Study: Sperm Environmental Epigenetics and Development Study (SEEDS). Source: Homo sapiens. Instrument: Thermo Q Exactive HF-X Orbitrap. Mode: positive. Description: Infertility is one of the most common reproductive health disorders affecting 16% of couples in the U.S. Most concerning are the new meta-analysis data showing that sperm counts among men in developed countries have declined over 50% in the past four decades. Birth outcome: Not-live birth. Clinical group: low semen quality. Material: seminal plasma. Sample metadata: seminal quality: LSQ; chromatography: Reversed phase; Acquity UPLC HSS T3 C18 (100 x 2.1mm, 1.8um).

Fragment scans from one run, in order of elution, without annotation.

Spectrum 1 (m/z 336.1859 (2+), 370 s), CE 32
strong (>30%): 336.1857 313.1837
medium (5-30%): 110.0709 304.1795 84.0811 123.0446 165.0561 78.8024

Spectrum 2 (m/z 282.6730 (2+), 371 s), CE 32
strong (>30%): 273.6680 282.6733 264.6626
medium (5-30%): 274.1697 217.6238 161.5974 265.1642 70.0654
weak (<5%): 175.1188 208.6172 112.0874 224.6307 232.1399

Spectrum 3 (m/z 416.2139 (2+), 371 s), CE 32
strong (>30%): 187.1081 403.2304 72.0809
medium (5-30%): 215.1032 617.3288 518.2578 274.1866 142.0856 127.0872 239.1499 287.1336 169.0972 404.2295 188.1108
weak (<5%): 110.0712 84.0810 618.3283 70.0652

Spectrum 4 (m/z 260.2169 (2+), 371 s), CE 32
strong (>30%): 251.7049 260.2170 112.1123
medium (5-30%): 252.2053 391.2957 84.0810 85.0285 58.0654 214.1707 223.1750 201.1127 462.3721 392.3006 138.6252 98.0965
weak (<5%): 205.1224 71.0858 171.1004 157.1195 196.1356 148.1121 214.6714 374.2686

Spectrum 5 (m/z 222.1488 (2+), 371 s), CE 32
strong (>30%): 225.0432 222.1500
medium (5-30%): 213.1443 200.1539 84.0809 173.1126 144.1097 166.1052 227.0228 55.0547 151.1173 213.6448 165.1147 207.0305 131.0845 69.0697 86.0964 160.1056 200.6571 191.1497 382.2744 138.0552 204.1394 408.2537
weak (<5%): 426.2674 187.1107 345.2522 156.1094

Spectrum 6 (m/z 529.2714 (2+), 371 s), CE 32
strong (>30%): 86.0965 110.0716 84.0445 667.9935 129.1025 84.0810 501.2467 147.0765 501.4957 130.0501
medium (5-30%): 136.0758 120.0807 668.3196 101.0713 102.0554 105.0662 635.6410 201.1245 216.0983 157.0987 185.1647 619.3024 595.2889 185.0935 187.1435 662.3120 202.1216 215.1390

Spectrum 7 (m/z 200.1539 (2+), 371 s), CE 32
strong (>30%): 191.1486 200.1560 191.6479
medium (5-30%): 138.1099 173.0496 382.2752 364.2619 159.0138 151.1179 69.0702 86.0966 165.1152 84.0810 144.1100 55.0546 149.1217 202.1618 144.0832 172.1119 84.9600 182.1180 135.1058 93.0703 158.0175 156.1088 114.0557 170.1263 299.2140

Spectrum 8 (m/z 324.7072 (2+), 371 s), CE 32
strong (>30%): 302.7141 303.2145 279.7099 110.0715
medium (5-30%): 156.0775 114.1027 250.1863 449.3493 390.3024 72.0810 265.1063 280.2125 336.2563 112.1121 84.0811 168.1269
weak (<5%): 225.1794 271.1970 250.6866 225.6792 95.0611

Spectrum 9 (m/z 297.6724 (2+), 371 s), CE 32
strong (>30%): 300.0623 281.0516 283.0300
medium (5-30%): 288.6686 265.0203 81.0702 274.1594 282.0530 134.0456 284.0329 84.0810 73.0469 279.6625 99.0811 88.0388 267.0000 226.6493 289.1685 415.2930 297.6732 280.1630 477.2696 225.0420 247.6519 256.6599 271.1535 191.6269 266.0222

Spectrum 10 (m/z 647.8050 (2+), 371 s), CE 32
strong (>30%): 110.0716 129.1025 120.0811
medium (5-30%): 636.3257 643.3193 101.0711 201.1241 156.0769 643.5746 209.1277 639.3105 638.8035 147.0770 130.0493 595.2820 235.1190 297.1549 871.3912 643.0636 325.1501 756.3587 93.0443 166.0609 207.1225 643.8267
weak (<5%): 102.0548 185.0935 1052.4850

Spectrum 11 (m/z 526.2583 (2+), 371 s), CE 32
strong (>30%): 110.0715 526.2595 235.1190
medium (5-30%): 517.2639 129.1024 166.0613 477.7321 517.7590 84.0809 482.7220 201.1232 319.1405 86.0965 817.3974 162.1025 84.0445 435.7188 217.1087 156.0767 207.1236 508.7408 195.0856 136.0762 478.2288 387.1941 392.1874 444.7272 636.3258

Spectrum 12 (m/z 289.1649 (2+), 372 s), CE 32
strong (>30%): 280.1599 289.1662 114.1027 245.1575 236.1525 271.1546 249.1599 258.1657 279.6613
medium (5-30%): 280.6609 335.2442 135.0803 70.0654 276.1945 81.0700 137.0956 93.0703 84.0805 112.0870 271.6569 267.1702 245.6594 214.1570 174.1078 183.1130 257.1585 258.6660 227.1558

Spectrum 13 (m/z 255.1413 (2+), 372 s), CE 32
strong (>30%): 237.1595 223.0630 241.0387 227.1413 225.0430 112.1122 240.9388 86.0967 110.0720 227.0633 232.1378 237.0790 245.6607 160.9009
medium (5-30%): 209.0516 69.0706 501.6043 246.1666 179.8869 63.9062 64.8332 80.1120 108.3362 58.3520

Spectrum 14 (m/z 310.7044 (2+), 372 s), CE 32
strong (>30%): 310.7047 279.1890 84.0809
medium (5-30%): 336.2531 265.1909 257.1937 279.6905 288.1950 110.0714 278.6965 256.1858 130.0865 222.1559 287.7024 265.6923 156.0771
weak (<5%): 257.6942 465.3347 491.3220 248.1895 445.3198 288.6961 256.6879 337.2567 247.1779 301.6984 318.2430 255.6945

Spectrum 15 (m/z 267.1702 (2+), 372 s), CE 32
strong (>30%): 244.1678 267.1717
medium (5-30%): 244.6690 235.1621 258.1644 110.0715 120.0808 249.1605 114.1030 236.1526 245.1576
weak (<5%): 378.2654 235.6662 249.6623 258.6672 236.6614 360.2547 137.0963 193.1348 83.0605 245.6617 335.2441

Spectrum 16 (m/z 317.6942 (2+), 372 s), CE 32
strong (>30%): 110.0716 317.6943 308.6895 84.0809 299.6832
medium (5-30%): 284.1716 129.1022 266.1613 156.0768 315.1964 86.0963 309.1916 130.0869 297.1854 147.1130 300.1871 424.2569 290.6805 185.0967 333.2040 201.1284 442.2742 249.1365 81.0699 291.1784 159.1193
weak (<5%): 157.1023 138.0668

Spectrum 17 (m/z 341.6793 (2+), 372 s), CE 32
strong (>30%): 201.1235 156.0771 86.0965 110.0715
medium (5-30%): 454.2399 88.0393 84.0812 269.1592 183.1125 272.2171 87.0553 141.1024 186.0880 261.6525 158.0908 156.1024 229.1182 176.0922 202.1276
weak (<5%): 98.0234 98.0964 437.2136 141.0664 488.3922 272.7152 138.0931 332.2461 201.0800

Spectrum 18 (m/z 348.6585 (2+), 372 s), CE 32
strong (>30%): 120.0809 231.1129 235.1190 110.0716
medium (5-30%): 84.0443 438.2075 70.0653 166.0611 351.1409 186.0913 219.6084 195.0884 232.1156 341.1578 420.2018 259.1067 211.0934 207.1254 130.0506 421.1873 121.0844 197.0990 292.1425
weak (<5%): 205.0731 162.1032 84.0808 236.1219 306.1204

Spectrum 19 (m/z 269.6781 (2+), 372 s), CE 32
strong (>30%): 260.6725 251.6669 84.0809
medium (5-30%): 261.1727 252.1683 228.6648 373.2516 391.2580 223.1445 216.6289 55.0547 260.7333 269.6770
weak (<5%): 110.0714 112.1121 220.1538 392.2528 346.2357 374.2462 204.6262 503.2959 120.0815

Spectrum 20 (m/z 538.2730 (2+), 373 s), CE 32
strong (>30%): 352.2480 84.0810 86.0966 110.0718 520.3396 334.2392 481.3267
medium (5-30%): 201.1243 84.0445 222.1494 435.3201 436.3145 744.3217 129.1030 187.1087 134.5753 857.4090 408.2495 494.3662 187.1448 418.2935 120.0810 101.0711 392.2475

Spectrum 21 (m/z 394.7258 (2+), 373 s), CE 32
strong (>30%): 351.2284 110.0718 246.1498 420.2127 84.0811 129.1025
medium (5-30%): 84.0448 306.2083 156.0776 102.0551 86.0965 136.0775 385.7121 352.2337 72.0812 130.0495 70.0654 270.9998 376.2515 297.1822 112.1119 152.1073 227.1396 147.0772 372.3686 351.6300 91.3301 82.7890

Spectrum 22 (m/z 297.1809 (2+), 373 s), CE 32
strong (>30%): 299.0619 288.6681
medium (5-30%): 279.6630 281.0515 283.0304 226.6489 265.0196 235.6558 81.0700 300.0638 87.0553 84.0807 234.6636 274.1781
weak (<5%): 258.6577 99.0809 479.3070 73.0468 266.9910 227.1505 217.6438

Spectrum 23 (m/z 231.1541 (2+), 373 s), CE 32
strong (>30%): 120.0809 222.1502 200.1532 217.0317 84.0809 186.0910
medium (5-30%): 222.6491 84.0445 84.9596 183.9131 199.0240 213.1456 86.0965 166.1047 136.9045 187.1084 188.9250 144.1098 217.9529 173.1115 170.9133 72.0801 191.1527 389.2688 55.0545 198.9838 203.0160 81.0702

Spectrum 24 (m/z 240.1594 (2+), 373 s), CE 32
strong (>30%): 222.1488 226.0469 200.1555 181.9164 227.0235 229.0039 84.0808
medium (5-30%): 242.0414 222.6513 231.1557 199.9306 225.9429 392.3012 169.4417 114.1442 322.3461 82.5452 61.6244 51.1075

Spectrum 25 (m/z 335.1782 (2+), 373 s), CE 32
strong (>30%): 335.1792 312.1754
medium (5-30%): 303.1700 123.0442 312.6771 165.0547 147.0441 326.1735 119.0492 280.1679 110.0715 350.2325 303.6691 289.1723 107.0492 332.2230 280.6668
weak (<5%): 326.6714 289.6748 220.1340 156.0768 459.2941 271.1625 505.3074 441.2852 95.0490 351.2372

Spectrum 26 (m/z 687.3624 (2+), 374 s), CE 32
strong (>30%): 687.3638
medium (5-30%): 129.1024
weak (<5%): 805.4205 604.8239 120.0810 110.0714 166.0869 240.1361 277.1191 613.8246 222.1225 479.2148 605.3187 678.3571 867.5104 895.5166 197.1041 185.0931 112.0867 567.8052 214.1245 279.1460 314.1370 590.8235 678.8589 217.0831 1134.5792 569.3105

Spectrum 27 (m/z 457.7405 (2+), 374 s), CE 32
strong (>30%): 120.0813 110.0715 227.1389 129.1025 457.7421 166.0866 86.0965 384.2137 604.8229
medium (5-30%): 255.1344 84.0807 204.0977 370.1608 112.1123 70.0654 84.0443 195.0857 209.1292 384.7169 398.2102 369.1779 452.5745 102.0551 187.0715 267.1332 540.2943 403.5496 170.0452

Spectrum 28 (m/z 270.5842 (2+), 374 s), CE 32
strong (>30%): 248.5889 239.5840 187.0741 86.0960 203.5742 256.9095 243.0280
medium (5-30%): 261.1736 249.0910 205.0764 225.0178 156.1030 70.0654 124.0397 178.0713 252.1665 114.0558 381.1504 209.1345 85.0287 169.0619 212.5804 228.9100 240.0853 310.1085 218.0714 253.1201 200.9201

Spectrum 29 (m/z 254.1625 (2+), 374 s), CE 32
strong (>30%): 236.1516 245.1580 214.1587 223.1635 236.6547
medium (5-30%): 167.1186 158.1128 245.6606 302.8035 114.1027 70.0653 240.9391 165.0665 180.1105 69.0700 81.0702 227.1478 222.1547 110.9990 187.1171 175.1190 66.0987

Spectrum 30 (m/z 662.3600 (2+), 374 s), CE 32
strong (>30%): 662.3599 110.0715 802.0823
medium (5-30%): 540.2713 101.0709 596.8148 201.1244 802.4212 540.7719 132.1022 129.1022 640.5823 734.3918 126.0550 597.3136 372.1981 476.2411 759.3969 186.0775 138.0544 484.7535 765.0649 144.0653 509.2570 640.8325 185.1641 757.0551 641.0815

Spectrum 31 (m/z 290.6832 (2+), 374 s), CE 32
strong (>30%): 281.6776 218.8678 84.0805 144.0804
medium (5-30%): 272.6744 282.1788 188.0705 208.8838 263.1335 190.8699 211.5340 220.8843 123.0435 172.6121 191.4857 92.6035 62.1279 72.9381 63.0227

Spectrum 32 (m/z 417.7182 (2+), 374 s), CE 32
strong (>30%): 110.0715 72.0807 136.0748 84.0812 129.1025 313.1792 156.0769 417.7195
medium (5-30%): 86.0967 84.0446 353.6995 290.1844 334.2364 472.3087 119.0497 147.0461 313.6859 302.7915 147.0749 408.7091 88.0395 123.0433 336.1799 130.0499 165.0536 70.0650 102.0553 112.1110

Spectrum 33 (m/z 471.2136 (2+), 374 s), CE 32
strong (>30%): 129.1024 110.0714 710.3947 84.0810 203.1033 84.0447 231.0966 74.0602 120.0809 72.0809 711.4019 86.0962 140.0717
medium (5-30%): 102.0551 201.1237 101.0715 70.0653 88.0396 168.0664 240.1368 461.7461 407.1580 623.3633 425.1676 185.0908 118.0869 692.3865 154.0509

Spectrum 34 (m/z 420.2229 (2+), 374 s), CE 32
strong (>30%): 110.0721 84.0444 84.0809 129.1031 86.0965 88.0387
medium (5-30%): 72.0809 498.2824 393.1969 156.0759 411.7091 411.9595 70.0654 437.2168 102.0560 623.3812 623.0902 106.0506 69.0699

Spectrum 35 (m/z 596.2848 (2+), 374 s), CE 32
strong (>30%): 110.0716 84.0446 129.1025 86.0966 84.0809 120.0809 209.1295 540.2734
medium (5-30%): 101.0711 681.6402 681.9702 136.0759 147.0763 199.1440 116.0714 130.0506 227.1392 682.3018 216.0982 156.0772 105.0666 102.0551 240.1346 98.0968 201.1247 185.0941 195.0835 185.1644

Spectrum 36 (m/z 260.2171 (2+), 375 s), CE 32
strong (>30%): 251.7046
medium (5-30%): 112.1122 252.2059 84.0808 391.2952 58.0654 214.1693 85.0285 242.1488 223.1752 462.3671 392.2993 243.1349 201.1128 205.1221 183.9126 138.6253
weak (<5%): 227.9383 98.0964 213.9604 99.0802 197.1285 374.2726 132.1018 203.9392

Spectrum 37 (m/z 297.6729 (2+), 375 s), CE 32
strong (>30%): 226.6492 235.6543 87.0554 227.1499
medium (5-30%): 479.3120 258.6571 217.6438 281.0507 300.0616 99.0077 249.6526 218.1401 415.2945 236.1553 209.1299 283.0331 81.0700 434.2926 433.3071 250.1485 55.0548 239.1415 84.0808 199.1470 240.6469 208.1530 70.0290 259.1570

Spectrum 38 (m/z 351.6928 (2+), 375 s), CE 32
strong (>30%): 86.0966 84.0446 132.1021
medium (5-30%): 101.0711 197.1288 243.1342 171.1130 311.6638 129.0661 213.1113 228.1343 242.1506 315.1669 222.1164 297.1559 255.1177 443.2265 145.0609 302.6595 230.6299 426.2025 240.0952 332.1941 202.0829 198.0880 208.1187 460.2545
weak (<5%): 184.0714

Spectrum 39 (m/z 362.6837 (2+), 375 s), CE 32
strong (>30%): 86.0965
medium (5-30%): 611.2768 498.1926 370.1332 171.1132 554.2557 612.2797 324.1277 362.6837
weak (<5%): 143.1181 441.1698 594.2498 352.1225 453.1712 87.1002 132.1022

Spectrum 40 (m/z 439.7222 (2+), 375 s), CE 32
strong (>30%): 70.0653 274.1877 367.6954
medium (5-30%): 217.1333 175.1188 637.3318 490.2604 368.1974 110.0717 127.0865 120.0809 117.0660 358.6892 145.0598 461.2004 72.0810 155.0824 245.1276 158.0929 396.2055 187.1081 275.1877 734.3773 84.0809 242.1145 389.2106 359.1924 129.1027

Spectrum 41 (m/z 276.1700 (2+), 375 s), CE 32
strong (>30%): 84.0809 258.1617 335.2322 267.1652 235.1577 135.0804 353.2444 214.1535 223.1569 249.1555 221.1587 86.0963 93.0696
medium (5-30%): 226.1564 240.1471 230.1387 107.0858 55.0547 224.1667 227.1596 244.1617 258.6619 119.0854 161.1128 235.6598 232.1636 236.1628 117.0699

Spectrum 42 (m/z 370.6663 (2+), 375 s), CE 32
strong (>30%): 314.1240 370.6662 291.6140 86.0965 227.0921
medium (5-30%): 305.6113 314.6256 291.1215 241.0901 305.1190 218.0870 227.5883 362.1529 292.1147 212.0869 84.0445 283.1068 306.1112
weak (<5%): 250.0950 282.6084 296.6067 170.5491 235.0724 451.1579 101.0709 226.0829

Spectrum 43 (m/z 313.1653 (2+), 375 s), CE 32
strong (>30%): 299.0615 313.1689 290.1623 123.0442
medium (5-30%): 306.2058 267.1604 165.0541 281.0516 147.0445 290.6634 91.0544 119.0494 107.0494 304.1808 110.0714 149.0234 295.1781 283.0320 267.6622 289.6724 86.0964 303.6713 281.1631 297.0461 280.6699 304.6844
weak (<5%): 84.0446 84.0808

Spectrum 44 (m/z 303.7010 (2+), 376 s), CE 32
strong (>30%): 271.6836 99.0807 248.6815 81.0701 100.0841 239.6753 271.1929 272.1866 85.0285 84.0446
medium (5-30%): 230.6710 249.1825 84.0810 82.0737 303.7021 244.1277 240.1776 280.2031 60.0811 86.0317 248.1885 231.1714 262.6786 280.6928 295.1859 294.1892 272.6867 257.6861

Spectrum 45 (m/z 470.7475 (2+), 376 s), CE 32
strong (>30%): 710.3983 203.1029 231.0977 74.0601 140.0707 470.7474
medium (5-30%): 461.7415 711.4012 84.0446 168.0654 185.0922 110.0715 623.3655 102.0552 462.2424 101.0711 839.4433 84.0807 692.3857 106.0504 163.0715 159.0765 129.1027 204.1049 468.2473 452.7367 416.2868 145.0613

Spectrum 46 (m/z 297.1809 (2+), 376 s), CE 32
strong (>30%): 226.6490 87.0554 235.6545
medium (5-30%): 479.3106 258.6560 227.1512 217.6435 249.6524 99.0075 415.2942 236.1557 299.0610 218.1394 209.1306 281.0537 250.1457 434.2890 239.1406 240.6446 55.0544 433.3070 208.1524 480.3124 199.1473 259.1594 398.2504 212.6519 84.0808

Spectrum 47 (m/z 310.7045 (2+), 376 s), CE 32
strong (>30%): 136.0758 147.0767 301.1750 278.1715 110.0714 130.0499 84.0811 310.7034 269.1658 84.0446 86.0965
medium (5-30%): 292.1658 296.9173 288.1926 301.6784 147.0513 279.1869 156.0783 293.1138 276.0873 278.6818 302.6701 176.9849 225.0390 406.0528 384.2815 197.1277 164.4508

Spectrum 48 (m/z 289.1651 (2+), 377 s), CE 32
strong (>30%): 88.0395 227.1513 226.6490 236.1558 461.2977 416.2879 415.2982 462.3006 84.0801
medium (5-30%): 235.6518 98.0234 218.1426 87.0545 146.0961 271.1522 99.0066 259.1590 70.0284 55.0540 217.6416 258.6549 227.6478 265.6642 280.1550 433.3084 417.2835 239.6367 114.1011

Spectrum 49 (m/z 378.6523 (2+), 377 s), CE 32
strong (>30%): 86.0965 313.1047
medium (5-30%): 378.6508 101.0714 299.1107 84.0447 304.0998 313.6044 467.1350 235.0798 226.0726 370.1394 270.5974 220.0714 249.0766 369.6463 299.6047 290.0992 87.0998 248.5848 255.5930 243.1378 361.1320 319.6187 327.1388 334.6238 354.0528
weak (<5%): 240.0701

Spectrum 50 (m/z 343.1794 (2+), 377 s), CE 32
strong (>30%): 86.0965 84.0445 110.0715 213.0981 159.0919 397.1832
medium (5-30%): 312.1682 70.0653 197.1288 112.0871 237.1345 243.1339 334.6789 130.0656 132.1027 171.1127 166.0617 115.0870 510.2719 102.0552 132.0811 170.0601 195.0795 398.1846 369.1908 482.2749 311.6640 302.6592

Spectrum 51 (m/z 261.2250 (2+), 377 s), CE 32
strong (>30%): 252.7115 261.2245
medium (5-30%): 112.1122 253.2134 393.3111 84.0809 58.0654 215.1775 224.1830 252.2057 464.3868 201.1801 394.3133 376.2837 98.0965
weak (<5%): 303.2323
